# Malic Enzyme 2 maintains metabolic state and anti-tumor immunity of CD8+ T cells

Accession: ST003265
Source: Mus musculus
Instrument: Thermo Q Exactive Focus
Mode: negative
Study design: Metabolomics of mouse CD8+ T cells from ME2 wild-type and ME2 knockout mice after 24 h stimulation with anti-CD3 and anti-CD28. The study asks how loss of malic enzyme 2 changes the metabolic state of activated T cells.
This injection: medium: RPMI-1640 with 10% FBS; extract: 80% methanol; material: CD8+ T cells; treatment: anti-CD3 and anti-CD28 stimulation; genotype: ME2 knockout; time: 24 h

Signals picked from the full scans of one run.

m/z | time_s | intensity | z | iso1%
263.013 | 922 | 1.2e7 | 1 | 10
614.987 | 922 | 5.2e6 | - | -
680.959 | 922 | 3.0e6 | - | -
762.962 | 922 | 2.7e6 | - | -
142.021 | 923 | 3.6e7 | - | -
328.985 | 923 | 1.1e7 | 1 | 8
181.010 | 923 | 6.0e6 | - | -
119.017 | 923 | 5.8e6 | - | -
532.984 | 923 | 4.4e6 | - | -
450.981 | 923 | 3.0e6 | - | -
246.982 | 924 | 1.1e7 | 1 | 6
99.007 | 924 | 9.6e6 | - | -
368.978 | 924 | 3.0e6 | - | -
286.974 | 924 | 2.3e6 | - | -
204.971 | 925 | 2.2e6 | - | -
176.984 | 929 | 2.6e6 | - | -
94.981 | 931 | 5.9e6 | - | -
96.970 | 932 | 1.3e7 | - | -
141.017 | 934 | 4.7e7 | - | -
217.004 | 934 | 1.3e7 | - | -
119.017 | 934 | 2.6e6 | - | -
96.970 | 939 | 1.0e7 | - | -
78.959 | 944 | 4.1e6 | - | -
94.981 | 944 | 6.0e6 | - | -
217.004 | 947 | 1.4e7 | - | -
96.970 | 948 | 8.6e6 | - | -
78.959 | 948 | 3.8e6 | - | -
217.004 | 952 | 1.4e7 | - | -
96.970 | 955 | 8.3e6 | - | -
217.004 | 957 | 1.5e7 | - | -
96.970 | 959 | 7.9e6 | - | -
94.981 | 959 | 6.1e6 | - | -
174.993 | 964 | 2.9e6 | - | -
96.970 | 967 | 8.1e6 | - | -
141.017 | 970 | 1.8e7 | - | -
217.004 | 971 | 1.7e7 | - | -
89.025 | 973 | 3.6e6 | - | -
78.959 | 974 | 3.1e6 | - | -
141.017 | 975 | 1.8e7 | - | -
141.017 | 978 | 1.8e7 | 1 | 5
217.004 | 984 | 1.8e7 | - | -
96.970 | 987 | 7.6e6 | - | -
94.981 | 989 | 5.7e6 | - | -
141.017 | 991 | 1.6e7 | - | -
89.025 | 996 | 3.8e6 | - | -
89.025 | 999 | 4.1e6 | - | -
217.004 | 1000 | 2.0e7 | - | -
141.017 | 1000 | 1.5e7 | - | -
174.993 | 1000 | 3.7e6 | - | -
78.959 | 1004 | 2.7e6 | - | -
141.017 | 1006 | 1.4e7 | - | -
96.970 | 1008 | 7.5e6 | - | -
141.017 | 1009 | 1.4e7 | - | -
94.981 | 1009 | 5.6e6 | - | -
89.025 | 1009 | 4.3e6 | - | -
141.017 | 1010 | 1.2e7 | - | -
78.959 | 1013 | 2.6e6 | - | -
141.017 | 1017 | 1.2e7 | - | -
96.970 | 1019 | 6.1e6 | - | -
141.017 | 1020 | 1.4e7 | - | -
94.981 | 1020 | 6.5e6 | - | -
131.083 | 1020 | 3.4e6 | 1 | 6
78.959 | 1020 | 2.7e6 | - | -
131.083 | 1022 | 2.7e6 | 1 | 7
89.025 | 1025 | 4.3e6 | - | -
78.959 | 1025 | 2.6e6 | - | -
96.970 | 1027 | 5.6e6 | - | -
141.017 | 1028 | 1.3e7 | - | -
141.017 | 1030 | 1.3e7 | - | -
94.981 | 1036 | 6.4e6 | - | -
217.004 | 1039 | 1.7e7 | - | -
94.981 | 1041 | 6.6e6 | - | -
141.017 | 1043 | 1.2e7 | - | -
94.981 | 1043 | 6.9e6 | - | -
94.981 | 1046 | 6.3e6 | - | -
89.025 | 1046 | 3.9e6 | - | -
96.970 | 1049 | 4.3e6 | - | -
89.025 | 1052 | 4.0e6 | - | -
119.017 | 1052 | 3.1e6 | - | -
217.004 | 1053 | 1.6e7 | - | -
94.981 | 1053 | 6.7e6 | - | -
173.105 | 1055 | 9.2e6 | 1 | 6
96.970 | 1056 | 4.2e6 | - | -
131.083 | 1056 | 2.9e6 | 1 | 7
89.025 | 1060 | 3.7e6 | - | -
141.017 | 1062 | 1.1e7 | - | -
94.981 | 1062 | 7.0e6 | - | -
119.017 | 1062 | 3.0e6 | - | -
141.017 | 1066 | 1.1e7 | - | -
96.970 | 1066 | 3.8e6 | - | -
96.970 | 1069 | 3.4e6 | - | -
119.017 | 1070 | 3.1e6 | - | -
217.004 | 1071 | 1.6e7 | - | -
94.981 | 1071 | 7.0e6 | - | -
89.025 | 1074 | 3.9e6 | - | -
89.025 | 1078 | 4.1e6 | - | -
94.981 | 1079 | 7.3e6 | - | -
141.017 | 1084 | 1.0e7 | 1 | 5
217.004 | 1087 | 1.6e7 | - | -
141.017 | 1087 | 1.0e7 | 1 | 5
119.017 | 1089 | 2.9e6 | - | -
94.981 | 1092 | 6.6e6 | - | -
89.025 | 1093 | 4.0e6 | - | -
96.970 | 1093 | 3.3e6 | - | -
141.017 | 1094 | 9.9e6 | - | -
94.981 | 1096 | 6.8e6 | - | -
141.017 | 1099 | 1.0e7 | 1 | 5
89.025 | 1099 | 4.0e6 | - | -
217.004 | 1102 | 1.6e7 | - | -
94.981 | 1102 | 6.8e6 | - | -
119.017 | 1102 | 3.1e6 | - | -
89.025 | 1104 | 3.8e6 | - | -
119.017 | 1105 | 2.9e6 | - | -
89.025 | 1107 | 3.9e6 | - | -
96.970 | 1109 | 3.1e6 | - | -
89.025 | 1110 | 4.3e6 | - | -
119.017 | 1113 | 2.9e6 | - | -
89.025 | 1114 | 4.0e6 | - | -
141.017 | 1116 | 9.2e6 | - | -
96.970 | 1120 | 3.1e6 | - | -
89.025 | 1121 | 4.4e6 | - | -
94.981 | 1122 | 6.7e6 | - | -
94.981 | 1127 | 6.4e6 | - | -
94.981 | 1129 | 6.7e6 | - | -
201.026 | 1129 | 3.7e6 | - | -
217.004 | 1130 | 1.6e7 | - | -
141.017 | 1130 | 8.9e6 | - | -
94.981 | 1133 | 6.5e6 | - | -
217.004 | 1134 | 1.5e7 | - | -
89.025 | 1134 | 4.1e6 | - | -
141.017 | 1136 | 8.5e6 | - | -
94.981 | 1136 | 6.5e6 | - | -
94.981 | 1138 | 6.7e6 | - | -
141.017 | 1139 | 8.6e6 | - | -
94.981 | 1140 | 6.8e6 | - | -
141.017 | 1143 | 8.3e6 | - | -
94.981 | 1146 | 6.5e6 | - | -
141.017 | 1147 | 8.1e6 | - | -
89.025 | 1147 | 4.4e6 | - | -
217.004 | 1152 | 1.6e7 | - | -
89.025 | 1152 | 4.3e6 | - | -
94.981 | 1154 | 6.7e6 | - | -
94.981 | 1158 | 6.5e6 | - | -
141.017 | 1160 | 7.9e6 | - | -
119.017 | 1162 | 2.7e6 | - | -
94.981 | 1165 | 6.1e6 | - | -
94.981 | 1169 | 6.8e6 | - | -
217.004 | 1172 | 1.5e7 | - | -
89.025 | 1173 | 4.5e6 | - | -
96.970 | 1174 | 2.6e6 | - | -
89.025 | 1177 | 4.0e6 | - | -
217.004 | 1180 | 1.6e7 | - | -
94.981 | 1181 | 7.1e6 | - | -
141.017 | 1191 | 7.4e6 | - | -
217.004 | 1194 | 1.5e7 | - | -
141.017 | 1195 | 7.2e6 | - | -
94.981 | 1196 | 6.5e6 | - | -
89.025 | 1198 | 4.7e6 | - | -
119.017 | 1204 | 2.5e6 | - | -
94.981 | 1208 | 6.3e6 | - | -
217.004 | 1215 | 1.4e7 | - | -
141.017 | 1215 | 6.9e6 | - | -
94.981 | 1216 | 6.6e6 | - | -
89.025 | 1217 | 4.7e6 | - | -
217.004 | 1222 | 1.4e7 | - | -
141.017 | 1223 | 6.4e6 | - | -
94.981 | 1227 | 6.3e6 | - | -
217.004 | 1228 | 1.4e7 | - | -
89.025 | 1231 | 4.8e6 | - | -
94.981 | 1233 | 6.5e6 | - | -
89.025 | 1239 | 4.4e6 | - | -
141.017 | 1245 | 6.0e6 | - | -
94.981 | 1246 | 6.4e6 | - | -
94.981 | 1250 | 6.5e6 | - | -
89.025 | 1252 | 4.2e6 | - | -
94.981 | 1253 | 6.5e6 | - | -
94.981 | 1257 | 6.6e6 | - | -
94.981 | 1259 | 6.8e6 | - | -
89.025 | 1263 | 4.6e6 | - | -
94.981 | 1265 | 6.5e6 | - | -
94.981 | 1269 | 6.7e6 | - | -
89.025 | 1270 | 4.8e6 | - | -
217.004 | 1272 | 1.2e7 | - | -
94.981 | 1272 | 6.4e6 | - | -
119.017 | 1272 | 2.4e6 | - | -
94.981 | 1274 | 6.7e6 | - | -
94.981 | 1276 | 6.4e6 | - | -
94.981 | 1280 | 6.2e6 | - | -
94.981 | 1284 | 7.1e6 | - | -
141.017 | 1284 | 5.3e6 | - | -
94.981 | 1293 | 7.0e6 | - | -
89.025 | 1294 | 4.1e6 | - | -
89.025 | 1296 | 4.6e6 | - | -
94.981 | 1300 | 6.5e6 | - | -
94.981 | 1302 | 7.2e6 | - | -
89.025 | 1303 | 4.5e6 | - | -
89.025 | 1305 | 4.5e6 | - | -
89.025 | 1312 | 4.5e6 | - | -
94.981 | 1315 | 7.5e6 | - | -
119.017 | 1315 | 2.6e6 | - | -
217.004 | 1316 | 8.8e6 | - | -
141.017 | 1316 | 5.1e6 | - | -
119.017 | 1320 | 2.5e6 | - | -
89.025 | 1323 | 4.6e6 | - | -
94.981 | 1326 | 7.5e6 | - | -
94.981 | 1328 | 7.2e6 | - | -
172.958 | 1330 | 5.0e6 | - | -
141.017 | 1330 | 4.8e6 | - | -
94.981 | 1334 | 7.5e6 | - | -
89.025 | 1335 | 4.6e6 | - | -
94.981 | 1338 | 7.1e6 | - | -
94.981 | 1340 | 6.8e6 | - | -
94.981 | 1347 | 7.8e6 | - | -
172.958 | 1347 | 5.3e6 | - | -
141.017 | 1347 | 4.9e6 | - | -
119.017 | 1347 | 2.8e6 | - | -
172.958 | 1358 | 5.2e6 | 1 | 1
94.981 | 1359 | 7.3e6 | - | -
94.981 | 1363 | 7.9e6 | - | -
89.025 | 1363 | 4.6e6 | - | -
119.017 | 1364 | 2.8e6 | - | -
94.981 | 1371 | 7.6e6 | - | -
89.025 | 1379 | 4.4e6 | - | -
94.981 | 1383 | 7.8e6 | - | -
141.017 | 1383 | 5.2e6 | - | -
119.017 | 1383 | 2.9e6 | - | -
89.025 | 1385 | 4.6e6 | - | -
119.017 | 1387 | 2.7e6 | - | -
119.017 | 1395 | 3.0e6 | - | -
119.017 | 1400 | 2.8e6 | - | -
94.981 | 1400 | 7.8e6 | - | -
89.025 | 1400 | 4.5e6 | - | -
141.017 | 1404 | 5.8e6 | - | -
89.025 | 1407 | 4.4e6 | - | -
89.025 | 1417 | 4.5e6 | - | -
119.017 | 1417 | 3.0e6 | - | -
89.025 | 1428 | 4.1e6 | - | -
94.981 | 1430 | 7.7e6 | - | -
141.017 | 1430 | 6.2e6 | - | -
119.017 | 1430 | 2.8e6 | - | -
89.025 | 1435 | 4.2e6 | - | -
94.981 | 1440 | 7.5e6 | - | -
89.025 | 1440 | 4.4e6 | - | -
89.025 | 1454 | 4.5e6 | - | -
94.981 | 1454 | 7.8e6 | - | -
141.017 | 1464 | 5.5e6 | - | -
94.981 | 1465 | 7.6e6 | - | -
141.017 | 1470 | 6.4e6 | - | -
89.025 | 1472 | 4.3e6 | - | -
94.981 | 1478 | 7.7e6 | - | -
89.025 | 1478 | 4.3e6 | - | -
94.981 | 1480 | 6.7e6 | - | -
89.025 | 1487 | 4.6e6 | - | -
94.981 | 1492 | 8.2e6 | - | -
94.981 | 1494 | 8.6e6 | - | -
89.025 | 1496 | 4.2e6 | - | -
75.009 | 1497 | 2.3e6 | - | -
94.981 | 1499 | 1.2e7 | - | -
172.958 | 1500 | 1.4e7 | - | -
75.009 | 1501 | 2.3e6 | - | -
250.055 | 1502 | 4.2e6 | 1 | 15
76.970 | 1502 | 3.6e6 | - | -
292.892 | 1504 | 4.5e6 | - | -
155.002 | 1504 | 3.7e6 | - | -
310.903 | 1504 | 2.5e6 | - | -
232.925 | 1505 | 7.1e6 | - | -
172.958 | 1506 | 2.4e7 | - | -
173.958 | 1506 | 2.7e6 | - | -
119.017 | 1507 | 1.1e7 | - | -
154.948 | 1507 | 8.8e6 | - | -
166.984 | 1507 | 2.4e6 | - | -
106.041 | 1508 | 2.7e6 | 1 | 5
232.925 | 1509 | 5.3e6 | - | -
173.958 | 1509 | 2.3e6 | - | -
94.981 | 1511 | 2.1e7 | - | -
94.981 | 1514 | 2.4e7 | - | -
119.017 | 1521 | 1.3e7 | - | -
199.171 | 1522 | 3.1e6 | 1 | 15
76.970 | 1528 | 5.6e6 | - | -
119.017 | 1529 | 1.5e7 | - | -
141.017 | 1529 | 6.8e6 | - | -
205.160 | 1529 | 3.1e6 | - | -
227.202 | 1529 | 2.5e6 | - | -
94.981 | 1531 | 2.5e7 | - | -
106.041 | 1533 | 2.5e6 | - | -
173.958 | 1537 | 2.3e6 | - | -
255.234 | 1538 | 6.2e7 | 1 | 17
283.265 | 1538 | 3.5e7 | 1 | 18
325.185 | 1538 | 1.3e7 | 1 | 19
311.169 | 1538 | 6.6e6 | 1 | 17
339.201 | 1538 | 5.9e6 | 1 | 18
205.160 | 1538 | 5.9e6 | 1 | 14
281.249 | 1538 | 5.8e6 | 1 | 16
76.970 | 1538 | 5.6e6 | - | -
279.233 | 1538 | 4.4e6 | 1 | 18
155.002 | 1538 | 3.5e6 | - | -
293.180 | 1538 | 2.7e6 | 1 | 11
241.218 | 1538 | 2.3e6 | 1 | 17
94.981 | 1539 | 2.5e7 | - | -
119.017 | 1539 | 1.8e7 | - | -
256.962 | 1539 | 2.8e6 | 1 | 4
173.958 | 1540 | 2.4e6 | 1 | 17
141.017 | 1541 | 5.8e6 | - | -
119.017 | 1545 | 1.5e7 | - | -
119.017 | 1547 | 1.6e7 | - | -
76.970 | 1549 | 4.0e6 | - | -
94.981 | 1550 | 1.5e7 | - | -
141.017 | 1552 | 5.4e6 | - | -
